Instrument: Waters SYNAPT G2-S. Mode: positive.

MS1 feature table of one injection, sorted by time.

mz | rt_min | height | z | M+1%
508.384 | 8.96 | 8.1e2 | - | -
349.235 | 8.96 | 6.5e2 | - | -
235.206 | 8.96 | 4.3e2 | - | -
293.206 | 8.96 | 3.8e2 | - | -
315.177 | 8.96 | 3.4e2 | - | -
319.221 | 8.96 | 3.3e2 | - | -
167.057 | 8.96 | 2.3e2 | - | -
241.177 | 8.96 | 2.2e2 | - | -
228.232 | 9.04 | 2.9e3 | - | -
321.240 | 9.04 | 7.0e2 | - | -
360.240 | 9.04 | 4.9e2 | - | -
132.056 | 9.04 | 3.3e2 | - | -
683.432 | 9.10 | 1.7e3 | - | -
291.229 | 9.10 | 1.0e3 | - | -
343.224 | 9.10 | 8.5e2 | - | -
363.250 | 9.16 | 1.4e3 | - | -
313.214 | 9.16 | 1.3e3 | - | -
177.113 | 9.16 | 4.2e2 | - | -
345.202 | 9.16 | 2.3e2 | - | -
164.083 | 9.16 | 2.2e2 | - | -
366.239 | 9.23 | 3.5e3 | - | -
282.279 | 9.23 | 2.9e3 | - | -
550.429 | 9.23 | 1.9e3 | - | -
311.219 | 9.23 | 6.9e2 | - | -
311.126 | 9.29 | 2.8e3 | - | -
327.100 | 9.29 | 1.3e3 | - | -
357.239 | 9.29 | 1.2e3 | - | -
399.213 | 9.29 | 8.4e2 | 1 | 35
315.230 | 9.29 | 7.6e2 | - | -
307.224 | 9.29 | 5.2e2 | - | -
263.238 | 9.29 | 4.1e2 | - | -
305.245 | 9.37 | 1.1e3 | - | -
343.130 | 9.37 | 8.2e2 | - | -
622.471 | 9.37 | 5.8e2 | - | -
531.383 | 9.37 | 4.0e2 | - | -
465.173 | 9.37 | 2.5e2 | - | -
429.317 | 9.43 | 3.3e3 | - | -
160.097 | 9.43 | 6.2e2 | - | -
645.797 | 9.43 | 3.1e2 | - | -
185.889 | 9.43 | 2.9e2 | - | -
377.216 | 9.43 | 2.6e2 | - | -
239.089 | 9.51 | 5.4e2 | - | -
164.930 | 9.51 | 4.7e2 | - | -
229.155 | 9.51 | 4.5e2 | - | -
285.203 | 9.51 | 4.4e2 | - | -
621.271 | 9.51 | 4.4e2 | - | -
430.242 | 9.51 | 3.2e2 | - | -
362.151 | 9.51 | 2.9e2 | - | -
373.232 | 9.57 | 2.3e3 | - | -
166.084 | 9.57 | 2.0e3 | - | -
663.453 | 9.57 | 1.8e3 | 1 | 35
389.205 | 9.57 | 1.7e3 | - | -
351.250 | 9.57 | 1.4e3 | - | -
319.259 | 9.57 | 8.8e2 | - | -
414.268 | 9.57 | 8.4e2 | - | -
329.228 | 9.57 | 5.6e2 | - | -
195.124 | 9.57 | 5.5e2 | - | -
445.167 | 9.57 | 5.2e2 | - | -
347.131 | 9.57 | 5.1e2 | - | -
427.244 | 9.57 | 4.9e2 | - | -
141.067 | 9.57 | 4.5e2 | - | -
352.100 | 9.57 | 3.3e2 | - | -
371.255 | 9.63 | 3.3e3 | - | -
383.276 | 9.63 | 1.4e3 | - | -
427.303 | 9.63 | 1.2e3 | - | -
339.250 | 9.63 | 9.5e2 | - | -
664.515 | 9.63 | 5.0e2 | - | -
280.096 | 9.63 | 4.7e2 | - | -
136.049 | 9.63 | 4.6e2 | - | -
665.520 | 9.63 | 3.6e2 | - | -
284.814 | 9.63 | 3.3e2 | - | -
549.194 | 9.63 | 2.9e2 | - | -
139.088 | 9.63 | 2.8e2 | - | -
166.119 | 9.63 | 2.6e2 | - | -
133.076 | 9.63 | 2.4e2 | - | -
282.279 | 9.71 | 3.2e3 | - | -
337.235 | 9.71 | 2.9e3 | - | -
184.889 | 9.71 | 1.9e3 | - | -
261.109 | 9.71 | 1.1e3 | - | -
413.286 | 9.71 | 9.6e2 | - | -
487.357 | 9.71 | 9.2e2 | - | -
137.071 | 9.71 | 8.5e2 | - | -
152.022 | 9.71 | 7.7e2 | - | -
220.112 | 9.71 | 6.3e2 | - | -
353.208 | 9.71 | 6.2e2 | - | -
395.243 | 9.71 | 6.0e2 | - | -
398.244 | 9.71 | 4.7e2 | - | -
193.133 | 9.71 | 4.0e2 | - | -
533.219 | 9.71 | 4.0e2 | - | -
180.904 | 9.71 | 3.6e2 | - | -
100.076 | 9.71 | 3.3e2 | - | -
135.117 | 9.71 | 3.2e2 | - | -
286.203 | 9.71 | 2.7e2 | - | -
114.067 | 9.77 | 1.7e3 | - | -
405.172 | 9.77 | 1.1e3 | - | -
326.378 | 9.77 | 9.3e2 | - | -
236.167 | 9.77 | 7.9e2 | - | -
232.810 | 9.77 | 6.6e2 | - | -
165.102 | 9.77 | 5.3e2 | - | -
135.003 | 9.77 | 4.2e2 | - | -
146.082 | 9.77 | 3.7e2 | - | -
178.097 | 9.77 | 3.3e2 | - | -
201.863 | 9.77 | 3.1e2 | - | -
572.744 | 9.77 | 2.9e2 | - | -
587.242 | 9.77 | 2.6e2 | - | -
329.190 | 9.77 | 2.3e2 | - | -
362.302 | 9.85 | 3.1e3 | - | -
425.285 | 9.85 | 1.8e3 | - | -
200.863 | 9.85 | 1.6e3 | - | -
353.265 | 9.85 | 1.1e3 | - | -
136.022 | 9.85 | 5.9e2 | - | -
114.092 | 9.85 | 4.3e2 | - | -
258.821 | 9.85 | 4.1e2 | - | -
289.067 | 9.85 | 3.8e2 | - | -
274.169 | 9.85 | 3.0e2 | - | -
190.097 | 9.85 | 2.8e2 | - | -
313.162 | 9.85 | 2.7e2 | - | -
241.176 | 9.85 | 2.3e2 | - | -
171.100 | 9.90 | 1.6e3 | - | -
301.075 | 9.90 | 1.5e3 | - | -
333.151 | 9.90 | 5.1e2 | - | -
188.117 | 9.90 | 5.0e2 | - | -
352.809 | 9.90 | 4.6e2 | - | -
420.796 | 9.90 | 4.1e2 | - | -
149.083 | 9.90 | 4.0e2 | - | -
191.129 | 9.90 | 3.8e2 | - | -
365.105 | 9.90 | 3.6e2 | - | -
320.862 | 9.90 | 3.3e2 | - | -
287.144 | 9.90 | 3.3e2 | - | -
289.154 | 9.90 | 3.0e2 | - | -
150.977 | 9.90 | 2.8e2 | - | -
457.348 | 9.98 | 1.4e3 | - | -
216.837 | 9.98 | 1.3e3 | - | -
336.837 | 9.98 | 6.7e2 | - | -
252.876 | 9.98 | 6.2e2 | - | -
465.172 | 9.98 | 5.2e2 | - | -
258.279 | 9.98 | 4.6e2 | - | -
577.245 | 9.98 | 3.9e2 | - | -
472.810 | 9.98 | 3.8e2 | - | -
352.803 | 9.98 | 3.5e2 | - | -
489.193 | 9.98 | 3.2e2 | - | -
377.179 | 9.98 | 2.9e2 | - | -
846.700 | 9.98 | 2.6e2 | - | -
413.323 | 10.04 | 1.6e3 | - | -
187.126 | 10.04 | 1.3e3 | - | -
385.272 | 10.04 | 1.2e3 | - | -
150.103 | 10.04 | 7.8e2 | - | -
118.066 | 10.04 | 3.4e2 | - | -
192.139 | 10.04 | 3.1e2 | - | -
400.215 | 10.04 | 2.8e2 | - | -
215.126 | 10.10 | 2.7e3 | - | -
332.331 | 10.10 | 7.1e2 | - | -
449.198 | 10.10 | 5.9e2 | - | -
734.806 | 10.10 | 5.9e2 | - | -
326.885 | 10.10 | 5.8e2 | - | -
245.137 | 10.10 | 5.1e2 | - | -
130.065 | 10.10 | 5.0e2 | - | -
368.776 | 10.10 | 3.8e2 | - | -
624.759 | 10.10 | 3.6e2 | - | -
165.048 | 10.10 | 3.5e2 | - | -
207.124 | 10.10 | 3.3e2 | - | -
206.128 | 10.10 | 3.1e2 | - | -
166.134 | 10.10 | 2.5e2 | - | -
201.073 | 10.18 | 1.1e3 | - | -
139.087 | 10.18 | 4.9e2 | - | -
350.253 | 10.18 | 4.5e2 | - | -
377.210 | 10.18 | 4.5e2 | - | -
227.127 | 10.18 | 4.5e2 | - | -
352.897 | 10.18 | 4.2e2 | - | -
144.081 | 10.18 | 4.1e2 | - | -
329.230 | 10.18 | 3.6e2 | - | -
488.785 | 10.18 | 3.4e2 | - | -
172.098 | 10.18 | 2.9e2 | - | -
708.716 | 10.18 | 2.6e2 | - | -
284.294 | 10.24 | 1.8e3 | - | -
268.850 | 10.24 | 8.0e2 | - | -
274.097 | 10.24 | 4.5e2 | - | -
396.875 | 10.24 | 3.9e2 | - | -
593.221 | 10.24 | 3.6e2 | - | -
162.113 | 10.24 | 3.4e2 | - | -
792.768 | 10.24 | 2.6e2 | - | -
163.098 | 10.32 | 8.0e2 | - | -
284.823 | 10.32 | 5.3e2 | - | -
167.118 | 10.32 | 4.5e2 | - | -
401.142 | 10.32 | 4.3e2 | - | -
164.082 | 10.32 | 3.5e2 | - | -
164.932 | 10.32 | 3.4e2 | - | -
656.791 | 10.32 | 3.1e2 | - | -
639.261 | 10.32 | 2.9e2 | - | -
844.691 | 10.32 | 2.7e2 | - | -
818.680 | 10.32 | 2.5e2 | - | -
404.824 | 10.32 | 2.4e2 | - | -
495.338 | 10.38 | 1.3e3 | - | -
427.338 | 10.38 | 9.5e2 | - | -
339.288 | 10.38 | 8.5e2 | - | -
233.078 | 10.38 | 7.3e2 | - | -
175.133 | 10.38 | 5.8e2 | - | -
104.071 | 10.38 | 4.5e2 | - | -
229.105 | 10.38 | 4.2e2 | - | -
157.084 | 10.38 | 4.0e2 | - | -
179.129 | 10.38 | 3.1e2 | - | -
251.125 | 10.38 | 2.8e2 | - | -
258.140 | 10.38 | 2.7e2 | - | -
199.095 | 10.38 | 2.5e2 | - | -
140.082 | 10.38 | 2.3e2 | - | -
156.042 | 10.45 | 9.5e2 | - | -
352.810 | 10.45 | 4.3e2 | - | -
359.204 | 10.45 | 3.5e2 | - | -
362.151 | 10.45 | 3.3e2 | - | -
634.874 | 10.45 | 3.2e2 | - | -
608.786 | 10.45 | 2.9e2 | - | -
360.243 | 10.51 | 1.2e3 | - | -
271.188 | 10.51 | 7.4e2 | - | -
650.849 | 10.51 | 7.3e2 | - | -
216.925 | 10.51 | 5.0e2 | - | -
120.081 | 10.51 | 3.9e2 | - | -
163.087 | 10.51 | 3.8e2 | - | -
630.786 | 10.51 | 3.1e2 | - | -
126.067 | 10.51 | 2.4e2 | - | -
182.058 | 10.57 | 1.5e3 | - | -
224.030 | 10.57 | 8.1e2 | - | -
229.068 | 10.57 | 7.0e2 | - | -
520.818 | 10.57 | 3.5e2 | - | -
370.869 | 10.57 | 2.7e2 | - | -
338.285 | 10.65 | 1.9e3 | - | -
718.836 | 10.65 | 8.3e2 | - | -
705.510 | 10.65 | 7.9e2 | - | -
177.113 | 10.65 | 5.5e2 | - | -
216.126 | 10.65 | 4.5e2 | - | -
190.134 | 10.65 | 4.3e2 | - | -
153.067 | 10.65 | 4.0e2 | - | -
124.965 | 10.65 | 2.7e2 | - | -
207.111 | 10.71 | 8.1e2 | - | -
818.768 | 10.71 | 5.5e2 | - | -
376.217 | 10.71 | 5.1e2 | - | -
509.200 | 10.71 | 4.7e2 | - | -
802.801 | 10.71 | 4.3e2 | - | -
393.298 | 10.79 | 2.6e3 | - | -
409.272 | 10.79 | 1.3e3 | - | -
162.103 | 10.79 | 1.0e3 | - | -
213.146 | 10.79 | 9.4e2 | - | -
289.126 | 10.79 | 9.1e2 | - | -
230.248 | 10.79 | 6.7e2 | - | -
215.089 | 10.79 | 6.1e2 | - | -
151.087 | 10.79 | 5.3e2 | - | -
201.111 | 10.79 | 5.3e2 | - | -
614.807 | 10.79 | 5.2e2 | - | -
249.048 | 10.79 | 4.0e2 | - | -
154.098 | 10.79 | 4.0e2 | - | -
133.077 | 10.79 | 3.8e2 | - | -
181.110 | 10.79 | 3.6e2 | - | -
317.049 | 10.79 | 2.7e2 | - | -
273.094 | 10.84 | 2.1e3 | - | -
179.064 | 10.84 | 1.3e3 | 1 | 17
553.381 | 10.84 | 1.2e3 | - | -
261.130 | 10.84 | 9.7e2 | - | -
301.162 | 10.84 | 6.6e2 | - | -
561.364 | 10.84 | 6.2e2 | - | -
367.152 | 10.84 | 5.0e2 | - | -
817.666 | 10.84 | 4.8e2 | - | -
192.113 | 10.84 | 4.4e2 | - | -
302.079 | 10.84 | 3.4e2 | - | -
642.819 | 10.84 | 3.2e2 | - | -
127.087 | 10.84 | 3.2e2 | - | -
164.129 | 10.84 | 2.9e2 | - | -
194.129 | 10.92 | 4.7e2 | - | -
148.112 | 10.92 | 4.4e2 | - | -
572.832 | 10.92 | 3.5e2 | - | -
252.877 | 10.92 | 3.2e2 | - | -
380.898 | 10.92 | 3.2e2 | - | -
132.079 | 10.92 | 3.0e2 | - | -
177.102 | 10.92 | 2.7e2 | - | -
110.072 | 10.98 | 8.7e2 | - | -
410.851 | 10.98 | 5.9e2 | - | -
391.158 | 10.98 | 3.4e2 | - | -
412.846 | 10.98 | 3.4e2 | - | -
175.097 | 10.98 | 2.9e2 | - | -
536.791 | 10.98 | 2.7e2 | - | -
587.249 | 10.98 | 2.6e2 | - | -
181.133 | 10.98 | 2.3e2 | - | -
317.120 | 11.04 | 2.7e3 | - | -
185.115 | 11.04 | 8.4e2 | - | -
808.741 | 11.04 | 5.5e2 | - | -
303.104 | 11.04 | 5.5e2 | - | -
292.073 | 11.04 | 3.7e2 | - | -
352.102 | 11.04 | 3.7e2 | - | -
559.092 | 11.04 | 3.1e2 | - | -
155.118 | 11.04 | 2.7e2 | - | -
361.146 | 11.12 | 1.8e3 | - | -
393.298 | 11.12 | 4.7e2 | - | -
352.898 | 11.12 | 4.6e2 | - | -
566.888 | 11.12 | 4.4e2 | - | -
313.162 | 11.12 | 3.5e2 | - | -
725.296 | 11.12 | 3.1e2 | - | -
181.095 | 11.12 | 2.6e2 | - | -
536.166 | 11.12 | 2.5e2 | - | -
126.092 | 11.12 | 2.4e2 | - | -
203.127 | 11.12 | 2.3e2 | - | -
251.049 | 11.12 | 2.1e2 | - | -
514.873 | 11.18 | 7.9e2 | - | -
231.122 | 11.18 | 6.3e2 | - | -
786.822 | 11.18 | 4.6e2 | - | -
274.170 | 11.18 | 4.1e2 | - | -
277.105 | 11.18 | 3.6e2 | - | -
656.797 | 11.18 | 3.4e2 | - | -
549.192 | 11.18 | 3.1e2 | - | -
126.103 | 11.18 | 2.9e2 | - | -
329.193 | 11.18 | 2.8e2 | - | -
122.072 | 11.18 | 2.8e2 | - | -
164.106 | 11.18 | 2.2e2 | - | -
341.261 | 11.18 | 2.1e2 | - | -
441.297 | 11.26 | 2.4e3 | 1 | 29
315.177 | 11.26 | 9.0e2 | - | -
609.260 | 11.26 | 4.3e2 | - | -
168.113 | 11.26 | 3.9e2 | - | -
266.842 | 11.26 | 3.1e2 | - | -
140.082 | 11.26 | 1.7e2 | - | -
684.201 | 11.31 | 2.9e3 | 1 | 62
705.131 | 11.31 | 2.6e3 | 1 | 55
421.146 | 11.31 | 7.7e2 | - | -
682.796 | 11.31 | 6.2e2 | - | -
546.821 | 11.31 | 5.8e2 | - | -
163.123 | 11.31 | 4.5e2 | - | -
640.819 | 11.31 | 3.5e2 | - | -
182.190 | 11.31 | 3.5e2 | - | -
480.833 | 11.31 | 3.5e2 | - | -
178.099 | 11.31 | 3.2e2 | - | -
370.869 | 11.31 | 3.1e2 | - | -
712.240 | 11.31 | 2.5e2 | - | -
431.238 | 11.31 | 1.9e2 | - | -
290.075 | 11.39 | 8.0e2 | - | -
151.123 | 11.39 | 5.1e2 | - | -
504.843 | 11.39 | 4.4e2 | - | -
161.107 | 11.39 | 4.2e2 | - | -
818.667 | 11.39 | 3.7e2 | - | -
241.177 | 11.39 | 3.1e2 | - | -
631.274 | 11.39 | 2.8e2 | - | -
362.150 | 11.39 | 2.7e2 | - | -
141.103 | 11.39 | 1.9e2 | - | -
375.214 | 11.45 | 1.9e3 | - | -
357.148 | 11.45 | 1.0e3 | - | -
611.419 | 11.45 | 9.5e2 | - | -
489.193 | 11.45 | 3.9e2 | - | -
435.167 | 11.45 | 3.4e2 | - | -
155.155 | 11.45 | 3.0e2 | - | -
180.113 | 11.51 | 5.3e2 | - | -
832.686 | 11.51 | 4.0e2 | - | -
150.128 | 11.51 | 3.9e2 | - | -
566.892 | 11.51 | 3.3e2 | - | -
509.197 | 11.51 | 3.0e2 | - | -
162.113 | 11.51 | 2.9e2 | - | -
181.109 | 11.51 | 2.9e2 | - | -
377.178 | 11.51 | 2.4e2 | - | -
193.109 | 11.51 | 2.2e2 | - | -
333.094 | 11.59 | 1.0e3 | - | -
373.120 | 11.59 | 9.4e2 | - | -
249.049 | 11.59 | 5.0e2 | - | -
285.131 | 11.59 | 5.0e2 | - | -
150.977 | 11.59 | 4.0e2 | - | -
705.500 | 11.59 | 3.8e2 | - | -
708.806 | 11.59 | 3.6e2 | - | -
287.147 | 11.59 | 3.5e2 | - | -
203.130 | 11.59 | 3.1e2 | - | -
638.210 | 11.64 | 8.0e2 | - | -
750.782 | 11.64 | 7.9e2 | - | -
355.284 | 11.64 | 5.7e2 | - | -
191.129 | 11.64 | 5.5e2 | - | -
505.167 | 11.64 | 4.7e2 | - | -
389.093 | 11.64 | 4.1e2 | - | -
178.134 | 11.64 | 4.0e2 | - | -
550.628 | 11.64 | 3.7e2 | - | -
174.082 | 11.64 | 3.5e2 | - | -
831.670 | 11.64 | 2.8e2 | - | -
168.139 | 11.64 | 2.8e2 | - | -
217.144 | 11.64 | 2.5e2 | - | -
681.267 | 11.64 | 2.3e2 | - | -
365.135 | 11.72 | 1.2e3 | - | -
261.133 | 11.72 | 7.9e2 | - | -
258.279 | 11.72 | 4.6e2 | - | -
240.004 | 11.72 | 4.1e2 | - | -
461.141 | 11.72 | 3.3e2 | - | -
789.632 | 11.72 | 2.8e2 | - | -
726.780 | 11.72 | 2.7e2 | - | -
164.144 | 11.72 | 2.6e2 | - | -
199.181 | 11.78 | 1.1e3 | - | -
152.119 | 11.78 | 6.1e2 | - | -
231.119 | 11.78 | 4.8e2 | - | -
718.841 | 11.78 | 4.7e2 | - | -
355.153 | 11.78 | 4.5e2 | - | -
342.857 | 11.78 | 4.4e2 | - | -
494.806 | 11.78 | 3.0e2 | - | -
768.763 | 11.78 | 2.1e2 | - | -
191.094 | 11.78 | 1.9e2 | - | -
125.083 | 11.86 | 2.7e3 | - | -
255.120 | 11.86 | 4.9e2 | - | -
817.665 | 11.86 | 4.9e2 | - | -
438.857 | 11.86 | 3.8e2 | - | -
152.107 | 11.86 | 3.2e2 | - | -
559.091 | 11.86 | 2.9e2 | - | -
175.123 | 11.86 | 2.5e2 | - | -
